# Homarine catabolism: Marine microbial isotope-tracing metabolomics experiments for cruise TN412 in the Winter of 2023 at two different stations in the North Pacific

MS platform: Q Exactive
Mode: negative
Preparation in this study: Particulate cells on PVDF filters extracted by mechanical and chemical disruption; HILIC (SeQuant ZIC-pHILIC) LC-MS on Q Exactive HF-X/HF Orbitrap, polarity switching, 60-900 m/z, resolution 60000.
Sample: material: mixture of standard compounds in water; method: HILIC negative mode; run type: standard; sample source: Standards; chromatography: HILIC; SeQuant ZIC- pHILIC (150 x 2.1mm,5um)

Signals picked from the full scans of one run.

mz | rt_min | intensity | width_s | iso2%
96.056 | 5.83 | 2.6e5 | 37 | -
123.067 | 5.83 | 1.0e5 | 13 | -
185.083 | 5.83 | 9.6e4 | 9 | -
149.082 | 5.83 | 7.8e4 | 14 | -
146.054 | 5.83 | 7.1e4 | 29 | -
193.073 | 5.83 | 6.8e4 | 25 | -
61.004 | 5.83 | 5.6e4 | 13 | -
73.016 | 5.83 | 5.4e4 | 33 | -
119.035 | 5.83 | 4.6e4 | 19 | -
112.998 | 5.83 | 4.1e4 | 17 | -
61.017 | 5.84 | 2.8e5 | 6 | -
471.943 | 5.84 | 9.6e4 | 9 | -
174.066 | 5.84 | 7.4e4 | 26 | -
137.046 | 5.84 | 7.1e4 | 64 | -
283.637 | 5.84 | 3.7e4 | 38 | -
117.928 | 5.86 | 4.9e4 | 25 | -
137.054 | 5.86 | 4.5e4 | 16 | -
126.030 | 5.86 | 3.6e4 | 14 | -
114.935 | 5.87 | 6.0e4 | 6 | -
212.132 | 5.87 | 4.5e4 | 43 | -
61.027 | 5.89 | 7.9e4 | 34 | -
171.999 | 5.89 | 6.1e4 | 10 | -
77.968 | 5.89 | 5.2e4 | 7 | -
121.059 | 5.92 | 5.1e4 | 9 | -
201.089 | 5.92 | 3.9e4 | 8 | -
226.918 | 5.92 | 3.7e4 | 20 | -
227.202 | 5.92 | 3.7e4 | 8 | -
200.057 | 5.92 | 3.6e4 | 6 | -
199.073 | 5.95 | 6.8e4 | 11 | -
134.059 | 5.95 | 6.6e4 | 12 | -
176.057 | 5.95 | 5.1e4 | 8 | -
229.084 | 5.95 | 3.8e4 | 10 | -
93.028 | 5.95 | 3.6e4 | 8 | -
147.055 | 5.95 | 3.5e4 | 8 | -
72.008 | 5.96 | 6.9e4 | 50 | -
66.017 | 5.96 | 4.4e4 | 7 | -
178.061 | 5.98 | 4.4e4 | 8 | -
124.051 | 5.99 | 2.8e5 | 12 | -
201.078 | 5.99 | 7.1e4 | 36 | -
149.082 | 5.99 | 6.0e4 | 22 | -
134.054 | 5.99 | 5.4e4 | 16 | -
187.073 | 5.99 | 4.9e4 | 31 | -
211.073 | 5.99 | 4.8e4 | 6 | -
227.105 | 5.99 | 4.4e4 | 5 | -
112.039 | 5.99 | 3.8e4 | 7 | -
72.992 | 5.99 | 3.8e4 | 10 | -
189.089 | 5.99 | 3.7e4 | 6 | -
146.024 | 5.99 | 3.7e4 | 14 | -
87.008 | 6.01 | 6.6e4 | 39 | -
312.011 | 6.01 | 4.4e4 | 19 | -
61.017 | 6.02 | 4.4e5 | 11 | -
94.003 | 6.02 | 6.4e4 | 10 | -
272.019 | 6.02 | 4.1e4 | 9 | -
101.076 | 6.02 | 3.9e4 | 7 | -
238.128 | 6.04 | 5.8e4 | 28 | -
122.966 | 6.05 | 1.8e5 | 190 | -
221.154 | 6.05 | 4.2e4 | 21 | -
100.970 | 6.07 | 6.7e4 | 29 | -
211.912 | 6.07 | 6.0e4 | 30 | -
144.974 | 6.10 | 4.3e4 | 27 | -
61.010 | 6.12 | 4.7e4 | 9 | -
171.138 | 6.12 | 3.9e4 | 5 | -
73.016 | 6.12 | 3.8e4 | 6 | -
186.001 | 6.13 | 5.1e4 | 29 | -
134.046 | 6.15 | 1.8e5 | 39 | -
77.968 | 6.15 | 3.9e4 | 6 | -
237.089 | 6.15 | 3.7e4 | 10 | -
146.046 | 6.19 | 5.1e4 | 15 | -
212.017 | 6.19 | 3.6e4 | 17 | -
135.944 | 6.21 | 3.1e5 | 27 | -
114.935 | 6.21 | 6.1e4 | 5 | -
138.019 | 6.21 | 5.7e4 | 134 | -
94.003 | 6.22 | 7.7e4 | 8 | -
239.105 | 6.22 | 5.6e4 | 7 | -
61.036 | 6.24 | 7.6e4 | 14 | -
337.906 | 6.24 | 5.0e4 | 12 | -
227.105 | 6.24 | 3.6e4 | 7 | -
199.073 | 6.27 | 6.4e4 | 24 | -
151.039 | 6.27 | 3.6e4 | 4 | -
121.059 | 6.28 | 5.2e4 | 14 | -
114.935 | 6.30 | 6.1e4 | 10 | -
61.017 | 6.31 | 2.7e5 | 5 | -
199.170 | 6.33 | 3.7e4 | 18 | -
187.073 | 6.34 | 3.7e4 | 13 | -
213.089 | 6.36 | 8.7e4 | 14 | -
143.070 | 6.36 | 6.7e4 | 42 | -
78.966 | 6.36 | 4.4e4 | 17 | -
96.984 | 6.36 | 4.2e4 | 20 | -
110.071 | 6.36 | 4.1e4 | 6 | -
61.002 | 6.37 | 3.0e5 | 9 | -
187.061 | 6.37 | 1.9e5 | 59 | -
119.060 | 6.37 | 1.2e5 | 27 | -
172.957 | 6.37 | 6.3e4 | 41 | -
201.089 | 6.39 | 6.1e4 | 19 | -
184.007 | 6.39 | 5.1e4 | 16 | -
134.059 | 6.39 | 4.9e4 | 26 | -
76.987 | 6.41 | 2.5e5 | 8 | -
176.057 | 6.41 | 5.4e4 | 17 | -
78.918 | 6.42 | 6.6e4 | 52 | -
135.019 | 6.42 | 4.0e4 | 9 | -
166.061 | 6.44 | 8.9e4 | 15 | -
110.024 | 6.44 | 7.3e4 | 7 | -
243.100 | 6.44 | 6.2e4 | 8 | -
191.057 | 6.44 | 5.3e4 | 14 | -
125.071 | 6.44 | 4.7e4 | 9 | -
61.043 | 6.44 | 4.6e4 | 8 | -
115.050 | 6.44 | 4.4e4 | 27 | -
117.055 | 6.45 | 1.5e5 | 38 | -
102.055 | 6.47 | 1.2e5 | 76 | -
101.287 | 6.47 | 5.3e4 | 8 | -
138.019 | 6.48 | 6.0e4 | 12 | -
146.054 | 6.48 | 5.2e4 | 27 | -
155.035 | 6.50 | 6.2e4 | 21 | -
136.051 | 6.51 | 4.4e5 | 26 | -
124.051 | 6.51 | 3.5e5 | 22 | -
202.073 | 6.51 | 1.4e5 | 9 | -
161.082 | 6.51 | 1.3e5 | 16 | -
142.040 | 6.51 | 9.4e4 | 7 | -
204.088 | 6.51 | 8.7e4 | 19 | -
140.046 | 6.51 | 8.1e4 | 64 | -
139.050 | 6.51 | 8.0e4 | 31 | -
150.030 | 6.51 | 6.8e4 | 27 | -
129.091 | 6.51 | 5.7e4 | 56 | -
203.093 | 6.51 | 5.5e4 | 14 | -
100.003 | 6.51 | 5.4e4 | 5 | -
123.991 | 6.51 | 4.4e4 | 5 | -
118.040 | 6.53 | 4.5e5 | 22 | -
163.062 | 6.53 | 4.0e5 | 30 | -
99.019 | 6.53 | 1.8e5 | 25 | -
115.029 | 6.53 | 1.1e5 | 12 | -
101.004 | 6.53 | 1.0e5 | 12 | -
164.082 | 6.53 | 1.0e5 | 15 | -
119.035 | 6.53 | 8.2e4 | 20 | -
73.016 | 6.53 | 7.4e4 | 12 | -
138.030 | 6.53 | 6.8e4 | 20 | -
108.044 | 6.53 | 5.6e4 | 6 | -
239.105 | 6.53 | 4.9e4 | 13 | -
165.041 | 6.53 | 3.8e4 | 5 | -
76.003 | 6.54 | 6.6e4 | 22 | -
146.046 | 6.54 | 6.0e4 | 5 | -
93.045 | 6.54 | 5.8e4 | 4 | -
132.019 | 6.54 | 4.1e4 | 9 | -
66.008 | 6.56 | 4.4e5 | 13 | -
122.035 | 6.56 | 3.9e5 | 16 | -
95.024 | 6.56 | 3.5e5 | 17 | -
108.019 | 6.56 | 2.0e5 | 32 | -
125.035 | 6.56 | 1.7e5 | 12 | -
94.029 | 6.56 | 1.2e5 | 19 | -
96.008 | 6.56 | 9.9e4 | 15 | -
113.035 | 6.56 | 9.7e4 | 24 | -
84.027 | 6.56 | 8.8e4 | 18 | -
123.019 | 6.56 | 8.0e4 | 10 | -
100.761 | 6.56 | 6.3e4 | 15 | -
72.992 | 6.56 | 5.5e4 | 16 | -
85.040 | 6.56 | 5.1e4 | 27 | -
72.008 | 6.56 | 4.8e4 | 8 | -
164.046 | 6.57 | 1.2e5 | 13 | -
156.056 | 6.57 | 8.4e4 | 38 | -
210.078 | 6.57 | 8.2e4 | 15 | -
151.050 | 6.57 | 4.9e4 | 21 | -
96.969 | 6.59 | 1.1e5 | 20 | -
205.073 | 6.60 | 4.8e4 | 9 | -
179.057 | 6.60 | 4.8e4 | 6 | -
230.105 | 6.60 | 4.6e4 | 8 | -
170.996 | 6.62 | 7.2e4 | 11 | -
101.043 | 6.63 | 1.2e5 | 14 | -
166.957 | 6.63 | 6.0e4 | 12 | -
157.011 | 6.65 | 6.6e4 | 17 | -
471.943 | 6.66 | 1.2e5 | 5 | -
138.019 | 6.66 | 5.9e4 | 7 | -
144.975 | 6.68 | 5.4e4 | 11 | -
150.016 | 6.69 | 8.4e4 | 24 | -
129.091 | 6.69 | 6.3e4 | 8 | -
135.944 | 6.71 | 2.7e5 | 85 | -
103.030 | 6.71 | 9.2e4 | 10 | -
101.076 | 6.74 | 2.8e5 | 18 | -
100.761 | 6.74 | 1.3e5 | 8 | -
114.935 | 6.74 | 5.5e4 | 6 | -
118.040 | 6.76 | 4.5e5 | 6 | -
147.067 | 6.76 | 4.3e5 | 4 | -
111.055 | 6.76 | 4.2e5 | 4 | -
157.051 | 6.76 | 4.1e5 | 6 | -
122.035 | 6.76 | 4.0e5 | 6 | -
107.024 | 6.76 | 3.9e5 | 6 | -
159.067 | 6.76 | 3.9e5 | 11 | -
138.066 | 6.76 | 3.2e5 | 4 | -
116.024 | 6.76 | 2.5e5 | 6 | -
189.077 | 6.76 | 2.4e5 | 7 | -
149.046 | 6.76 | 2.3e5 | 10 | -
162.066 | 6.76 | 2.2e5 | 11 | -
177.077 | 6.76 | 2.2e5 | 11 | -
134.071 | 6.76 | 2.0e5 | 13 | -
161.046 | 6.76 | 1.7e5 | 5 | -
190.073 | 6.76 | 1.6e5 | 25 | -
158.046 | 6.76 | 1.6e5 | 6 | -
184.062 | 6.76 | 1.5e5 | 11 | -
202.073 | 6.76 | 1.5e5 | 19 | -
133.040 | 6.76 | 1.3e5 | 20 | -
216.089 | 6.76 | 1.2e5 | 26 | -
160.062 | 6.76 | 1.2e5 | 14 | -
